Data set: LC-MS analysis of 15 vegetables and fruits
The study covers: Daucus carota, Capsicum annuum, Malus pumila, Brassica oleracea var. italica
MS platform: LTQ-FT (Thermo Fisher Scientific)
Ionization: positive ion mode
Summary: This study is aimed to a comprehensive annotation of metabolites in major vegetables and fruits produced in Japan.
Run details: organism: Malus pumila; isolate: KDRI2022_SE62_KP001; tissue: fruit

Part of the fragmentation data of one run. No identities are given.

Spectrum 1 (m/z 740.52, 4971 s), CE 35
[599.49 100]

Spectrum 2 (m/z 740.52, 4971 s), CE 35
[599.52 100],
[600.50 23]

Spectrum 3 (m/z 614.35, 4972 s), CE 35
[221.31 18],
[241.16 18],
[251.27 22],
[307.19 27],
[362.16 24],
[369.87 21],
[378.36 32],
[391.33 28],
[392.59 20],
[401.30 25],
[402.26 20],
[437.40 23],
[453.93 41],
[478.35 24],
[485.35 20],
[489.53 21],
[496.87 20],
[527.41 44],
[528.38 24],
[551.15 22],
[567.80 41],
[572.08 98],
[573.17 83],
[578.27 34],
[579.28 23],
[595.52 98],
[596.53 100],
[597.47 46]

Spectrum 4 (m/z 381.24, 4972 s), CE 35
[235.22 1],
[251.10 1],
[252.80 1],
[290.41 2],
[293.18 3],
[307.17 1],
[308.38 4],
[321.17 3],
[323.19 4],
[335.07 2],
[345.40 1],
[363.27 100],
[364.22 3],
[372.88 1]

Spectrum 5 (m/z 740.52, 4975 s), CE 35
[599.51 100],
[600.52 25]

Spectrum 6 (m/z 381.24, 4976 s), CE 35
[221.00 1],
[293.30 2],
[308.36 4],
[319.23 1],
[320.87 1],
[323.28 5],
[339.37 2],
[363.26 100],
[364.26 1]

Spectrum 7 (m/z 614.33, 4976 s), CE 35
[226.80 22],
[267.63 33],
[269.09 20],
[311.33 21],
[350.42 25],
[352.13 21],
[363.33 20],
[433.92 36],
[443.38 20],
[458.46 51],
[470.19 29],
[486.24 40],
[520.24 20],
[523.10 27],
[524.14 55],
[525.66 33],
[543.34 20],
[563.21 20],
[568.70 31],
[570.10 19],
[571.56 34],
[572.24 23],
[579.03 51],
[586.35 35],
[591.75 21],
[595.47 43],
[596.44 100],
[597.31 40]

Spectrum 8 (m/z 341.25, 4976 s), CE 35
[108.97 1],
[121.08 1],
[247.33 2],
[297.15 1],
[301.00 1],
[307.27 8],
[325.20 100]

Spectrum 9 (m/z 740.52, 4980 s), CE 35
[599.47 100],
[600.52 22]

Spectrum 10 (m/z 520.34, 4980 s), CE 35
[183.99 34],
[502.39 100]

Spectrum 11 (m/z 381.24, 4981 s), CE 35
[213.19 1],
[263.18 1],
[281.13 1],
[293.22 5],
[305.50 1],
[307.21 2],
[308.24 3],
[321.31 3],
[323.19 3],
[335.14 2],
[363.25 100],
[364.11 1]

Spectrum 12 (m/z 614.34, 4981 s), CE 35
[222.49 31],
[236.75 39],
[278.46 43],
[297.32 26],
[305.30 38],
[307.63 48],
[329.01 27],
[357.20 55],
[389.57 33],
[396.19 50],
[416.80 72],
[423.26 39],
[441.28 31],
[451.09 26],
[540.22 64],
[554.52 58],
[565.79 39],
[567.86 42],
[568.60 39],
[570.64 34],
[572.45 42],
[573.28 27],
[576.37 30],
[578.00 46],
[590.63 40],
[595.94 51],
[596.73 100],
[597.45 92]

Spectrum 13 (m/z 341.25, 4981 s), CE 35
[108.91 1],
[122.90 1],
[136.96 1],
[151.04 1],
[247.14 3],
[249.25 1],
[297.25 1],
[307.20 6],
[324.39 11],
[325.29 100],
[334.64 1]

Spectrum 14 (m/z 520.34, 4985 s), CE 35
[184.06 29],
[502.42 100]

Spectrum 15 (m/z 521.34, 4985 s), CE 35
[183.99 36],
[184.98 6],
[363.36 1],
[391.32 1],
[454.06 1],
[461.19 1],
[463.55 2],
[477.40 1],
[502.51 17],
[503.43 100],
[504.17 1]

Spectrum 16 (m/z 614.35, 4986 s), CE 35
[219.26 19],
[283.16 17],
[296.21 35],
[352.17 51],
[373.26 18],
[411.19 18],
[415.65 31],
[425.61 34],
[440.28 23],
[441.26 27],
[446.83 19],
[447.81 22],
[525.68 65],
[537.22 48],
[554.42 45],
[555.33 20],
[556.14 17],
[562.82 36],
[568.19 29],
[569.81 20],
[573.21 100],
[576.05 21],
[578.01 46],
[579.07 39],
[582.56 17],
[596.08 76],
[596.91 49],
[597.53 53]

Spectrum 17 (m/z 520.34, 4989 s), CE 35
[184.06 32],
[502.42 100]

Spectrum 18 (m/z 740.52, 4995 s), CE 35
[599.51 100]

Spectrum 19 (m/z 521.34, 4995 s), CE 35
[184.01 37],
[184.97 7],
[463.30 1],
[502.67 33],
[503.43 100]

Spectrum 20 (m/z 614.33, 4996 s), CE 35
[179.04 15],
[307.40 29],
[334.28 27],
[349.44 23],
[352.35 18],
[359.15 21],
[418.04 21],
[422.65 16],
[433.21 15],
[435.24 25],
[441.41 23],
[470.45 16],
[512.43 16],
[532.72 16],
[542.05 18],
[556.47 20],
[558.68 43],
[568.18 36],
[569.30 23],
[572.56 47],
[577.41 59],
[578.52 41],
[580.14 19],
[581.93 18],
[590.89 67],
[596.30 100],
[597.17 30],
[605.75 33]

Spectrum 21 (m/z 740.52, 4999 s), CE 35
[599.49 100]

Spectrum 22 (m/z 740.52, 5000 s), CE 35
[600.42 100],
[601.52 38],
[724.48 2]

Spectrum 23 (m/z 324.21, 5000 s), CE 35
[212.15 3],
[268.14 100]

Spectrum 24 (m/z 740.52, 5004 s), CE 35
[599.52 100]

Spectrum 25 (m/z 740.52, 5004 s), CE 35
[599.51 100],
[600.47 24]

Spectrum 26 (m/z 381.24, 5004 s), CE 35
[209.05 1],
[221.18 1],
[256.69 2],
[291.04 2],
[293.31 2],
[305.18 1],
[308.36 1],
[321.16 2],
[323.25 2],
[335.14 2],
[337.22 2],
[339.84 1],
[363.25 100],
[364.39 2]

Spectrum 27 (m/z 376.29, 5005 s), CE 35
[110.65 12],
[123.12 11],
[130.90 13],
[135.00 11],
[165.01 36],
[186.92 11],
[243.16 25],
[252.11 11],
[282.07 16],
[286.01 14],
[294.14 11],
[298.40 14],
[299.07 16],
[300.29 11],
[304.34 10],
[305.31 13],
[312.95 15],
[327.16 17],
[331.07 18],
[332.63 37],
[340.57 26],
[341.29 28],
[352.59 12],
[357.43 28],
[358.16 94],
[358.96 100],
[360.35 12],
[361.33 28]

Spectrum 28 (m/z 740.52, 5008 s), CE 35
[599.53 100],
[600.53 32]

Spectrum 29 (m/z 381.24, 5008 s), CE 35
[209.06 2],
[221.19 1],
[249.29 1],
[293.11 2],
[308.38 2],
[321.27 2],
[323.25 3],
[335.08 3],
[337.07 2],
[363.26 100],
[364.31 2]

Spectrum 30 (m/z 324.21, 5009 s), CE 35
[212.12 2],
[268.17 100],
[306.22 1]

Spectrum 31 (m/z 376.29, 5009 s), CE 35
[133.14 12],
[151.78 12],
[218.00 14],
[226.99 12],
[245.38 8],
[264.75 9],
[275.00 19],
[279.78 18],
[285.18 19],
[288.39 15],
[289.33 10],
[290.14 8],
[293.07 10],
[294.85 9],
[305.36 9],
[309.00 12],
[318.81 15],
[327.59 11],
[330.13 9],
[331.36 21],
[332.35 65],
[333.19 11],
[334.95 32],
[344.30 19],
[357.47 20],
[358.45 76],
[359.28 100],
[376.56 15]

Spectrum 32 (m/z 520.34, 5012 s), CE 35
[184.01 30],
[502.42 100]

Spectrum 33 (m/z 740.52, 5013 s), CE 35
[599.51 100],
[600.58 25]

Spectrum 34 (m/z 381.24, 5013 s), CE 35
[209.10 2],
[290.64 2],
[291.25 2],
[293.32 2],
[308.46 2],
[321.19 2],
[337.13 1],
[345.36 2],
[363.30 100],
[364.27 3]

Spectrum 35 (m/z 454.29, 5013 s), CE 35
[184.28 2],
[185.83 2],
[231.15 2],
[266.83 3],
[282.38 3],
[298.44 3],
[313.24 68],
[319.25 4],
[323.20 2],
[324.31 5],
[325.97 2],
[332.23 3],
[337.22 3],
[351.40 2],
[362.48 2],
[364.26 2],
[392.93 2],
[394.24 2],
[395.24 3],
[396.23 2],
[401.24 2],
[405.91 2],
[408.23 13],
[426.61 7],
[432.88 3],
[436.22 100],
[445.10 3],
[453.97 3]

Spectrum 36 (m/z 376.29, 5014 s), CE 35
[113.06 12],
[136.98 14],
[152.95 16],
[164.29 16],
[167.30 9],
[181.21 14],
[185.02 20],
[196.80 12],
[209.15 10],
[226.75 21],
[243.85 15],
[288.34 8],
[299.25 9],
[305.56 10],
[308.39 37],
[313.12 24],
[315.96 37],
[318.84 46],
[325.15 10],
[327.32 24],
[332.53 19],
[333.65 33],
[338.24 31],
[340.08 20],
[341.54 20],
[345.20 12],
[358.05 90],
[359.14 100]

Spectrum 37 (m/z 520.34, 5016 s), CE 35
[183.97 34],
[502.37 100]

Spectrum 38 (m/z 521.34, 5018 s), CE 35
[183.99 22],
[185.13 3],
[240.57 1],
[333.29 1],
[335.33 1],
[338.25 2],
[349.30 2],
[391.23 2],
[393.40 1],
[417.28 2],
[429.36 1],
[445.68 1],
[459.39 1],
[463.37 3],
[475.04 2],
[487.24 1],
[503.40 100]

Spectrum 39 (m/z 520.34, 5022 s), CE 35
[183.96 45],
[443.07 1],
[501.43 2],
[502.40 100]

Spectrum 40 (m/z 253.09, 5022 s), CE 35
[104.95 4],
[106.92 5],
[128.96 16],
[137.22 3],
[141.11 7],
[149.18 4],
[150.95 100],
[151.92 9],
[155.07 8],
[163.03 3],
[167.11 7],
[175.11 5],
[179.08 12],
[185.20 5],
[188.63 8],
[193.14 6],
[195.08 16],
[197.08 14],
[199.24 4],
[203.20 3],
[207.09 8],
[209.07 5],
[211.23 7],
[217.10 13],
[225.13 10],
[235.05 66],
[238.00 27],
[253.19 48]

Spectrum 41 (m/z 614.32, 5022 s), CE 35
[269.05 41],
[278.04 38],
[282.26 38],
[284.01 37],
[296.09 38],
[311.47 48],
[316.17 51],
[327.34 38],
[337.44 89],
[349.38 44],
[350.37 43],
[365.19 32],
[399.27 47],
[440.87 67],
[450.34 32],
[515.76 43],
[550.44 37],
[554.36 32],
[557.07 80],
[565.06 51],
[567.97 79],
[572.64 61],
[573.37 100],
[578.55 36],
[582.78 70],
[595.79 50],
[596.50 98],
[597.20 90]

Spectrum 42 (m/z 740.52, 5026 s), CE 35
[599.50 100]

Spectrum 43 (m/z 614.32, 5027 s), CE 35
[210.20 18],
[211.11 28],
[303.29 21],
[308.17 16],
[334.34 19],
[342.04 16],
[352.18 42],
[355.46 35],
[356.93 27],
[360.41 19],
[371.98 36],
[415.50 24],
[434.83 23],
[468.13 19],
[492.94 15],
[496.46 21],
[567.24 48],
[568.53 32],
[570.01 45],
[572.24 64],
[578.20 54],
[583.00 20],
[584.22 23],
[591.79 18],
[595.48 46],
[596.46 70],
[597.35 100],
[599.53 18]

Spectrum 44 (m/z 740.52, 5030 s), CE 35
[599.49 100]

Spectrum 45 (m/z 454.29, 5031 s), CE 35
[179.05 3],
[193.09 10],
[203.04 5],
[209.01 4],
[211.09 4],
[223.00 4],
[250.98 4],
[267.26 8],
[283.24 10],
[295.26 5],
[311.29 10],
[313.38 12],
[314.34 42],
[335.19 4],
[337.32 6],
[350.37 4],
[353.28 4],
[367.56 6],
[381.27 8],
[384.24 4],
[394.24 4],
[397.23 10],
[402.67 4],
[409.13 19],
[411.35 5],
[432.16 4],
[437.11 100],
[445.73 4]

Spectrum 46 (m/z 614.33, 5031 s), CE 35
[181.04 19],
[223.12 18],
[251.23 16],
[253.25 16],
[296.21 16],
[307.38 20],
[325.24 20],
[349.24 22],
[371.36 12],
[383.62 22],
[384.41 12],
[454.27 17],
[479.97 24],
[482.10 12],
[525.29 11],
[551.54 14],
[564.19 12],
[572.65 11],
[578.35 20],
[581.35 34],
[581.99 13],
[582.69 26],
[583.35 14],
[585.61 26],
[595.47 37],
[596.45 100],
[597.36 37],
[602.76 14]

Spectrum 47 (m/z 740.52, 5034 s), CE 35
[599.48 100]

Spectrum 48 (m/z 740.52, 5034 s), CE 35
[599.55 100],
[600.57 27]

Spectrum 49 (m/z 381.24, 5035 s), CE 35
[209.01 1],
[267.13 1],
[291.14 1],
[293.18 2],
[308.36 2],
[319.17 1],
[321.22 4],
[323.29 4],
[335.23 2],
[340.06 1],
[363.27 100],
[364.33 2]

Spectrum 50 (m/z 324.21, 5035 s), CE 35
[212.03 3],
[268.15 100],
[306.19 1]

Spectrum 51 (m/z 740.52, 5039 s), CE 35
[599.51 100],
[600.52 26]
